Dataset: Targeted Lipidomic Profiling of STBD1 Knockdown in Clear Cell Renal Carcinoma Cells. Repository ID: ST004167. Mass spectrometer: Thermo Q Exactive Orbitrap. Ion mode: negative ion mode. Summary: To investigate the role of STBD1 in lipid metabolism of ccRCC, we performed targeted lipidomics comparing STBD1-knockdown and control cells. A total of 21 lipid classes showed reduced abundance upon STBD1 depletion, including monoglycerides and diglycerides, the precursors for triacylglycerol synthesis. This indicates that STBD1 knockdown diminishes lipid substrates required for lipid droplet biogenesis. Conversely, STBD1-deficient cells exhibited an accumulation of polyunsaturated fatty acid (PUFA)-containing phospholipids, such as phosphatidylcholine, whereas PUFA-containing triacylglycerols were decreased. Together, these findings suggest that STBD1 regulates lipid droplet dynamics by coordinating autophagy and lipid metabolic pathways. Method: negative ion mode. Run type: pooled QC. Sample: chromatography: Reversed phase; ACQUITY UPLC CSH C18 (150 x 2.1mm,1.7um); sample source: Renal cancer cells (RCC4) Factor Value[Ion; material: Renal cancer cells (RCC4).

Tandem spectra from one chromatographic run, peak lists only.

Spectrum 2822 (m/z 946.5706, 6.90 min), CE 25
# mz  rel. int.
112.9839  1000
138.9370  252
181.1752  250
262.9204  242

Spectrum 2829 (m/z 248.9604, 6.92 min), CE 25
# mz  rel. int.
112.9844  1000

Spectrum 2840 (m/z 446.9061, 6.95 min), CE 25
# mz  rel. int.
174.9554  1000
242.9424  286
97.4797  119
97.4744  110
196.6954  94

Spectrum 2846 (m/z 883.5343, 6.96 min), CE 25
# mz  rel. int.
883.5258  1000
580.9595  773
581.0372  755
418.1075  434
580.8748  407
381.0342  393
244.1240  383

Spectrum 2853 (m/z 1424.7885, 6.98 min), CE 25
# mz  rel. int.
1357.7916  1000
504.8490  874
773.9022  816
188.1682  674
99.9658  665
172.0821  665
106.9762  600

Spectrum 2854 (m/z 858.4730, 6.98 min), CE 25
# mz  rel. int.
112.9844  1000
97.4770  275
721.9406  64
559.1341  53
84.8625  50

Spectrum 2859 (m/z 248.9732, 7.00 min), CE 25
# mz  rel. int.
248.9731  1000
112.9843  18

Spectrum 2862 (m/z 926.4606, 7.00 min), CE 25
# mz  rel. int.
112.9844  1000
97.4790  472
341.6357  100
150.3587  97
102.3678  87
84.6589  86
82.8631  82
86.6276  73

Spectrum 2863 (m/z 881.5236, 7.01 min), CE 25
# mz  rel. int.
112.9844  1000
685.5289  106
281.2515  69
792.9985  56
81.1057  47
246.1666  46

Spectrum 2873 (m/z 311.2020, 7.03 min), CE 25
# mz  rel. int.
174.9554  1000
311.1989  886
149.0961  130
146.9596  93
141.9409  54

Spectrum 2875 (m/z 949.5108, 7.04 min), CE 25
# mz  rel. int.
112.9845  1000
97.4796  185
565.1154  95
488.7938  72
103.3923  70
113.4359  65
207.4979  64
254.6620  64
116.2662  59
75.3808  57

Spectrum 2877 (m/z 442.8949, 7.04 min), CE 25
# mz  rel. int.
102.9553  1000
238.9321  728
342.7016  568
126.8826  486
112.9842  464
235.0053  455

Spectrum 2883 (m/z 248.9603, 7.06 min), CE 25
# mz  rel. int.
112.9844  1000

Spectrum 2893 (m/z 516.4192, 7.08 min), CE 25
# mz  rel. int.
147.8471  1000
98.8852  928
206.8780  904
91.9275  879

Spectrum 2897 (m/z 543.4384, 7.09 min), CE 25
# mz  rel. int.
327.7733  1000
531.3013  962
281.9714  864
88.9309  848

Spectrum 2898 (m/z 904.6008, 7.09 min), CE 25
# mz  rel. int.
858.5913  1000
101.0229  471
89.0227  461
230.2282  419
113.0230  357
119.0337  355
467.5484  254
125.9760  233

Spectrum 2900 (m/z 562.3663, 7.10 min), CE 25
# mz  rel. int.
80.9155  1000
342.2466  271
317.7426  232
86.9620  207
276.0002  206

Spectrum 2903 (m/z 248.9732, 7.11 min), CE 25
# mz  rel. int.
248.9732  1000
112.9843  15

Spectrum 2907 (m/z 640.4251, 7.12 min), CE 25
# mz  rel. int.
115.9191  1000
259.2809  807
436.8646  804
387.3622  712

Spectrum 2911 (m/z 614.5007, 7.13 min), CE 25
# mz  rel. int.
162.8852  1000
130.0415  806
75.0260  764
222.0020  758

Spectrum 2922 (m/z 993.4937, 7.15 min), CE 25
# mz  rel. int.
857.5191  1000
722.0894  450
723.2209  448
165.8730  342
109.1499  310
161.8429  280

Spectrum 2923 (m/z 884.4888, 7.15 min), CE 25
# mz  rel. int.
241.0117  1000
303.2334  620
281.2480  593
112.9843  451
304.2364  442
152.9951  441
282.2516  374
417.2386  310
580.2968  272
579.2924  232
418.2458  224
223.0010  216
242.0150  186
78.9570  156
259.0236  125
297.0378  111
580.8607  103
255.2333  99
580.9497  88
391.2260  84
598.3072  78
259.2407  67
330.2503  60
417.3362  54
330.0367  52
606.7506  50
602.2858  50
436.2402  49

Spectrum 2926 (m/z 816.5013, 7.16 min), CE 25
# mz  rel. int.
112.9844  1000
97.4808  271
97.4739  134
123.2749  65
107.8331  60
126.0215  53

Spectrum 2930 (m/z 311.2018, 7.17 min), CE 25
# mz  rel. int.
311.1988  1000
174.9553  793
149.0963  219
146.9598  94
165.0893  78
229.9735  72
118.1117  64
83.9178  64

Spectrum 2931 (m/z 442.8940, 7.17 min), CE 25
# mz  rel. int.
102.9551  1000
108.5713  355
259.7202  342
135.7094  323
127.6721  320
88.1382  289

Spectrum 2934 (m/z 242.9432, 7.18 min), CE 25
# mz  rel. int.
174.9554  1000
146.9604  311
225.1494  94
134.1520  51
139.0025  50
101.0581  48
86.0079  44

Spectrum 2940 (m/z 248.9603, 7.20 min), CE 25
# mz  rel. int.
112.9843  1000

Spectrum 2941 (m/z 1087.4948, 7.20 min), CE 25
# mz  rel. int.
883.5367  1000
330.9810  207
303.2321  166
241.0113  159
398.9677  140
281.2473  115
417.2422  94
401.8992  82
717.7551  78
427.0947  74
171.0378  63
211.2528  55
357.6667  55
90.0100  55

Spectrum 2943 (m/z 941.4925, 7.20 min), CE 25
# mz  rel. int.
883.5350  1000
281.2486  209
241.0121  200
303.2339  117
542.6274  106
325.4058  103
551.9196  99

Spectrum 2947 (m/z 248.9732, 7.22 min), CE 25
# mz  rel. int.
248.9731  1000
112.9844  12

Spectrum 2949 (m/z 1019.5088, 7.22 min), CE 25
# mz  rel. int.
883.5332  1000
241.0114  263
281.2489  240
303.2317  236
417.2399  146
579.2953  138
297.0369  66
315.0498  65
766.5908  60
933.2241  54
873.4033  53
222.9997  53
152.9949  48
748.2874  48
270.8983  44
132.9991  42

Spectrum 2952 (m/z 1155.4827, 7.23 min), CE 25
# mz  rel. int.
883.5292  1000
398.9653  852
330.9812  645
281.2498  299
847.8028  232
574.2332  205
112.9845  201
215.7898  200
329.9449  172

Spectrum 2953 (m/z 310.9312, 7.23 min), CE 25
# mz  rel. int.
174.9554  1000
149.0963  153
146.9607  81
143.8288  59
87.1109  58
133.0042  55
85.0522  52
169.1903  52

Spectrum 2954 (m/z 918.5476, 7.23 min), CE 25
# mz  rel. int.
241.2175  1000
409.2355  871
229.9154  164
176.8320  128
415.8172  124
109.0359  123
90.9735  118
335.4000  118

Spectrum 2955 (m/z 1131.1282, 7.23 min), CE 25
# mz  rel. int.
344.9164  1000
841.2411  844
146.9400  825
75.1015  766

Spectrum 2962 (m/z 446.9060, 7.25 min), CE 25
# mz  rel. int.
174.9555  1000
97.4762  937
242.9430  476
97.4829  312
230.0634  170
94.2119  146

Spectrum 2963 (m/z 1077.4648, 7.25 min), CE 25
# mz  rel. int.
883.5349  1000
340.9868  506
811.6362  480
801.4982  451
581.1047  441
776.6705  437
152.9572  434
341.7094  409
244.8932  361

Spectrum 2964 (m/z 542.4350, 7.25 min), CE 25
# mz  rel. int.
97.4745  1000
97.4809  909
176.1638  509
96.2814  505
254.4433  426
231.5143  400
214.7307  398

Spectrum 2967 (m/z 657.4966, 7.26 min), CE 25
# mz  rel. int.
580.8947  1000
657.5015  568
140.0106  415
476.2582  313
474.1791  296
500.8850  263
204.0435  249
300.6922  243
280.7674  240
255.8657  230

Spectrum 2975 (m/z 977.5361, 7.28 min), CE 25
# mz  rel. int.
909.5482  1000
329.2494  163
241.0121  135
767.8159  120
395.0686  118
863.4702  116
102.9552  110

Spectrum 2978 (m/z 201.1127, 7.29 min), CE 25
# mz  rel. int.
201.1128  1000
139.1117  300
183.1022  182
156.8940  159
97.0281  85
158.8924  77
99.9237  74
75.0069  73
157.0862  67

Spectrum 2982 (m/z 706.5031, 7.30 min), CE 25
# mz  rel. int.
97.4804  1000
706.5041  777
596.3613  367
586.9239  336
82.6066  249

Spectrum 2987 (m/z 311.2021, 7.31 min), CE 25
# mz  rel. int.
174.9554  1000
311.1988  919
149.0963  98
146.9611  74
294.3319  53
115.0172  49

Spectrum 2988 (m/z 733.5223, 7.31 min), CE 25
# mz  rel. int.
267.2325  1000
673.5225  693
255.2315  645
609.7151  588
104.8982  569
257.0841  564
152.9952  560
283.3408  541
265.0596  541
99.1177  522
203.9292  522
208.8936  462

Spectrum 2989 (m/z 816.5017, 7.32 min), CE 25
# mz  rel. int.
112.9843  1000
580.8958  321
124.9781  108
801.2969  96
564.6266  92
626.9202  90

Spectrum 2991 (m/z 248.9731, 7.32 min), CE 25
# mz  rel. int.
248.9731  1000
112.9842  15

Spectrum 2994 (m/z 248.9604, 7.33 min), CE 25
# mz  rel. int.
112.9843  1000

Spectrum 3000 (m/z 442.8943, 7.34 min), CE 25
# mz  rel. int.
102.9549  1000
97.4786  584
78.3414  332
141.7489  312
110.2010  309
111.2327  296
237.5979  281
145.2297  279
189.4161  266
145.5192  256

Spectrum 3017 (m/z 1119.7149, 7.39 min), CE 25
# mz  rel. int.
901.5480  1000
492.7770  944
205.1603  888
1013.5844  881
889.7623  855
198.8037  843
228.2634  801
142.8902  758

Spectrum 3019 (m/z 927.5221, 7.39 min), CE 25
# mz  rel. int.
859.5337  1000
281.2485  337
279.2353  173
841.3694  172
417.2375  167
579.3007  163
241.0115  163
655.1075  134
248.0748  128

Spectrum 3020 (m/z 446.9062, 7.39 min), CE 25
# mz  rel. int.
174.9553  1000
97.4800  554
242.9437  437
264.6605  123
140.3219  119
126.3829  118
75.5041  116
233.4566  108
